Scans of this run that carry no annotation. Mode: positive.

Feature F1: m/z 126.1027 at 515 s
	(81.045 3)
	(82.066 7)
	(83.061 7)
	(84.056 6)
	(84.069 3)
	(84.081 6)
	(85.040 3)
	(85.077 26)
	(86.084 7)
	(96.081 6)
	(98.071 1)
	(99.092 3)
	(109.076 44)
	(126.103 100)

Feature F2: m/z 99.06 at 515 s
	(81.070 26)
	(82.066 100)
	(88.005 25)
	(97.010 8)

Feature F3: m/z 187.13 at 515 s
	(83.086 20)
	(88.022 100)
	(100.957 5)
	(116.952 93)
	(117.960 50)
	(118.967 38)
	(119.975 49)
	(134.962 26)
	(135.969 4)
	(139.864 3)
	(141.983 14)
	(145.954 17)
	(163.965 28)
	(187.127 60)

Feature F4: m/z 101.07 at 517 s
	(83.050 12)
	(84.069 3)
	(84.081 12)
	(84.090 4)
	(101.071 100)

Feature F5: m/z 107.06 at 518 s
	(80.050 33)
	(91.055 41)
	(95.050 6)
	(105.070 17)
	(107.061 100)

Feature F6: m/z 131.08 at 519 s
	(85.076 30)
	(88.005 100)
	(89.940 15)
	(97.010 28)
	(98.047 2)
	(107.951 8)
	(111.020 2)
	(115.964 26)
	(116.973 5)
	(121.966 4)
	(131.081 3)

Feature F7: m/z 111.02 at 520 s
	(82.066 1)
	(83.061 3)
	(84.081 5)
	(88.005 100)
	(93.070 1)
	(94.066 7)
	(96.056 3)
	(96.068 4)
	(97.010 31)
	(98.962 1)

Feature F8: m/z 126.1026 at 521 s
	(81.045 2)
	(82.066 8)
	(83.061 6)
	(84.056 8)
	(84.069 3)
	(84.081 6)
	(85.040 2)
	(85.077 28)
	(86.084 8)
	(96.081 6)
	(98.072 3)
	(99.092 3)
	(109.076 44)
	(126.103 100)

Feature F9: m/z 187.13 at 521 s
	(83.086 13)
	(88.022 80)
	(100.957 5)
	(116.952 100)
	(117.960 50)
	(118.967 51)
	(119.975 40)
	(134.962 30)
	(135.971 6)
	(141.983 7)
	(142.068 4)
	(145.954 16)
	(163.965 25)
	(187.126 51)

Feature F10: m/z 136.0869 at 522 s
	(81.887 1)
	(83.061 2)
	(93.045 2)
	(93.070 1)
	(95.061 32)
	(96.069 21)
	(109.076 25)
	(119.061 3)
	(121.101 2)
	(136.087 100)

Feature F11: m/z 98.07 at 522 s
	(81.045 17)
	(83.061 1)
	(98.072 100)

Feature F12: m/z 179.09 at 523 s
	(95.061 16)
	(97.040 3)
	(110.071 2)
	(120.056 3)
	(136.087 1)
	(137.082 100)
	(138.066 1)
	(138.103 1)
	(161.082 2)
	(162.102 2)
	(179.093 18)

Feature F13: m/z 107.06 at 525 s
	(80.050 24)
	(91.055 35)
	(95.049 4)
	(105.070 18)
	(107.061 100)

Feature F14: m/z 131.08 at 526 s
	(85.077 23)
	(88.005 100)
	(89.940 24)
	(97.010 34)
	(107.951 10)
	(115.964 22)
	(116.972 6)
	(121.966 9)
	(128.962 3)

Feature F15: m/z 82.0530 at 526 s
	(81.045 32)
	(82.049 33)
	(82.053 100)
	(82.066 51)

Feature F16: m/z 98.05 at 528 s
	(80.050 3)
	(81.045 65)
	(81.053 9)
	(81.070 3)
	(98.048 100)

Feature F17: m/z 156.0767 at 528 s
	(97.076 3)
	(98.048 100)
	(98.097 2)
	(102.877 3)
	(110.072 68)
	(112.861 2)
	(114.067 13)
	(132.935 2)
	(139.074 92)
	(156.077 10)

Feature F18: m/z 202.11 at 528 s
	(93.045 2)
	(114.957 2)
	(120.056 7)
	(121.064 2)
	(134.071 1)
	(149.081 1)
	(161.082 100)
	(162.089 2)
	(174.022 1)
	(175.098 2)
	(179.092 11)
	(185.110 1)
	(202.108 19)

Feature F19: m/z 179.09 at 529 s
	(95.061 17)
	(97.040 3)
	(110.072 2)
	(120.055 3)
	(136.087 1)
	(137.082 100)
	(138.066 1)
	(138.103 2)
	(161.082 3)
	(179.093 19)

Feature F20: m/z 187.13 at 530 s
	(83.086 22)
	(88.022 100)
	(116.952 87)
	(117.959 45)
	(118.967 38)
	(119.975 39)
	(125.107 5)
	(134.962 17)
	(141.984 7)
	(145.954 21)
	(163.965 9)

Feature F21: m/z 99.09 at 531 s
	(80.050 1)
	(81.070 20)
	(82.066 100)
	(88.005 6)
	(99.092 38)

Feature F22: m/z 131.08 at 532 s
	(85.077 30)
	(88.005 100)
	(89.940 45)
	(97.010 22)
	(107.951 18)
	(109.063 4)
	(115.964 35)
	(116.972 4)
	(121.966 9)

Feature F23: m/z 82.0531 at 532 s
	(81.045 54)
	(82.049 40)
	(82.053 100)
	(82.066 40)

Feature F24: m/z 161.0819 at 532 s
	(88.022 3)
	(91.054 3)
	(93.045 38)
	(95.061 7)
	(96.045 9)
	(107.061 3)
	(108.056 3)
	(111.056 2)
	(119.061 5)
	(120.056 100)
	(121.063 17)
	(133.065 4)
	(134.071 14)
	(161.082 98)

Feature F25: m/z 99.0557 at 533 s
	(81.045 1)
	(81.070 19)
	(82.066 100)
	(88.005 5)
	(99.056 58)

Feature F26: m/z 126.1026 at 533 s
	(82.066 9)
	(83.061 6)
	(84.056 10)
	(84.081 6)
	(85.040 2)
	(85.077 33)
	(86.084 11)
	(96.081 3)
	(97.076 2)
	(98.072 2)
	(99.092 3)
	(109.076 42)
	(111.080 1)
	(126.103 100)

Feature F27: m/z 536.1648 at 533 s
	(91.058 8)
	(149.045 19)
	(167.055 27)
	(221.084 3)
	(223.063 5)
	(225.042 4)
	(239.095 9)
	(281.050 12)
	(283.030 2)
	(299.061 100)
	(344.976 24)
	(359.028 11)
	(415.036 11)
	(447.348 1)

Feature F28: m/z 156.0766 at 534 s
	(97.077 4)
	(98.048 97)
	(110.071 92)
	(114.066 16)
	(118.934 3)
	(123.079 3)
	(139.074 100)
	(139.123 5)
	(156.077 3)

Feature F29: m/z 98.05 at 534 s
	(80.050 3)
	(81.045 81)
	(87.004 5)
	(98.048 100)

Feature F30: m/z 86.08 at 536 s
	(85.077 31)
	(86.007 3)
	(86.037 11)
	(86.043 69)
	(86.061 28)
	(86.080 53)
	(86.084 100)
	(86.097 25)

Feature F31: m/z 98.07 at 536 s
	(80.050 1)
	(81.045 19)
	(87.004 1)
	(98.072 100)

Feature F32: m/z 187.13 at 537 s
	(81.928 4)
	(83.086 9)
	(85.977 4)
	(88.022 100)
	(116.952 93)
	(117.960 48)
	(118.968 36)
	(119.975 38)
	(128.918 5)
	(134.963 18)
	(142.069 5)
	(163.965 23)
	(163.987 7)
	(187.126 68)

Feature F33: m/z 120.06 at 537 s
	(92.008 7)
	(92.058 8)
	(93.045 100)
	(105.070 42)

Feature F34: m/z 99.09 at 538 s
	(80.050 1)
	(81.070 19)
	(82.066 100)
	(88.005 6)
	(99.092 36)

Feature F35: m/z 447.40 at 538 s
	(82.990 100)
	(85.102 85)
	(94.064 4)
	(149.023 20)
	(196.047 5)
	(238.020 4)

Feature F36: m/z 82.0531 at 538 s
	(81.045 43)
	(82.049 27)
	(82.053 100)
	(82.066 51)

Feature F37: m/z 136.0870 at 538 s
	(81.045 1)
	(83.061 3)
	(83.992 1)
	(95.061 33)
	(96.069 19)
	(107.061 2)
	(109.076 26)
	(119.061 8)
	(121.101 2)
	(136.087 100)

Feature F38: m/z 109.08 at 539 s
	(81.071 10)
	(82.066 11)
	(92.050 2)
	(96.085 1)
	(109.076 100)

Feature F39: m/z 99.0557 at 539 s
	(81.070 13)
	(82.066 100)
	(88.005 4)
	(99.056 55)

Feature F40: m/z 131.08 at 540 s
	(85.076 29)
	(88.005 100)
	(89.940 38)
	(97.010 32)
	(107.951 20)
	(113.035 4)
	(115.964 25)
	(116.972 4)
	(121.966 13)

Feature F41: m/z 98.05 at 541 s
	(80.050 3)
	(81.045 55)
	(87.004 2)
	(93.010 2)
	(98.048 100)

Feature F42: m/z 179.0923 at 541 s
	(95.061 15)
	(96.056 1)
	(97.040 2)
	(110.072 2)
	(120.056 3)
	(136.087 1)
	(137.082 100)
	(138.066 1)
	(138.102 2)
	(161.082 3)
	(162.102 2)
	(179.093 18)

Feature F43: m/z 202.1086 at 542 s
	(93.045 1)
	(95.061 2)
	(120.056 9)
	(128.951 1)
	(134.072 2)
	(161.082 100)
	(162.090 4)
	(179.092 12)
	(185.111 2)
	(202.108 14)

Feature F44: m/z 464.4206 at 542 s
	(82.990 100)
	(85.102 48)
	(136.822 7)
	(149.811 6)
	(324.848 7)
	(370.759 6)
	(454.019 7)

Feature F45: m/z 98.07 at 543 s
	(81.045 20)
	(87.005 1)
	(98.072 100)

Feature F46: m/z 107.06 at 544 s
	(80.050 31)
	(91.055 31)
	(95.050 4)
	(105.070 11)
	(107.061 100)

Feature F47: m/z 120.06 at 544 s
	(93.045 100)
	(105.070 35)

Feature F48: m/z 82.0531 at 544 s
	(81.045 41)
	(82.049 28)
	(82.053 100)
	(82.066 49)

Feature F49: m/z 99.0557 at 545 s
	(81.070 13)
	(82.066 100)
	(88.005 5)
	(97.010 1)
	(99.056 54)

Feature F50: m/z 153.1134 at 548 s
	(85.076 8)
	(95.061 15)
	(95.086 2)
	(97.065 2)
	(97.077 2)
	(107.086 4)
	(109.076 2)
	(110.072 12)
	(111.079 6)
	(111.092 20)
	(112.087 100)
	(126.103 2)
	(136.087 32)
	(153.113 58)

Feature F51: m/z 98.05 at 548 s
	(80.050 3)
	(81.045 56)
	(87.004 2)
	(98.048 100)

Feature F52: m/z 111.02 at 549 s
	(83.061 2)
	(84.081 4)
	(88.005 100)
	(94.066 14)
	(96.056 5)
	(96.069 6)
	(97.010 28)
	(111.019 4)

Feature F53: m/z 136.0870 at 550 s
	(83.061 2)
	(91.055 2)
	(93.045 2)
	(95.061 38)
	(96.069 20)
	(109.076 23)
	(119.061 3)
	(121.089 2)
	(121.101 4)
	(136.087 100)

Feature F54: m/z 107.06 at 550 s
	(80.050 26)
	(91.055 33)
	(105.070 13)
	(107.061 100)

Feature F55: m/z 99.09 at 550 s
	(81.070 18)
	(82.066 100)
	(88.005 5)
	(99.092 32)

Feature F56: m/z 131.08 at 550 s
	(82.106 3)
	(85.077 20)
	(88.005 100)
	(89.940 29)
	(97.010 34)
	(100.911 4)
	(107.951 19)
	(114.043 4)
	(115.965 24)
	(116.972 6)
	(121.966 7)

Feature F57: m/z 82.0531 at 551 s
	(81.045 33)
	(82.049 30)
	(82.053 100)
	(82.066 51)

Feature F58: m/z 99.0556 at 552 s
	(81.071 16)
	(82.066 100)
	(88.005 7)
	(97.010 2)
	(99.056 61)

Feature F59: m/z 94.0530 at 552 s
	(86.042 100)

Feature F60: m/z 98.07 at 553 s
	(80.050 1)
	(81.045 16)
	(81.053 3)
	(85.035 1)
	(87.005 1)
	(98.072 100)

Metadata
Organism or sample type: Streptomyces albus
Mass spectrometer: Q Exactive
Preparation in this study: Grown on ISP2 agar 6 days; extracted with butanol or methanol; Q Exactive LC-MS/MS.
Time: 6 days
Strain: J1074
Medium: ISP2 agar
Data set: Streptomyces albus J1074
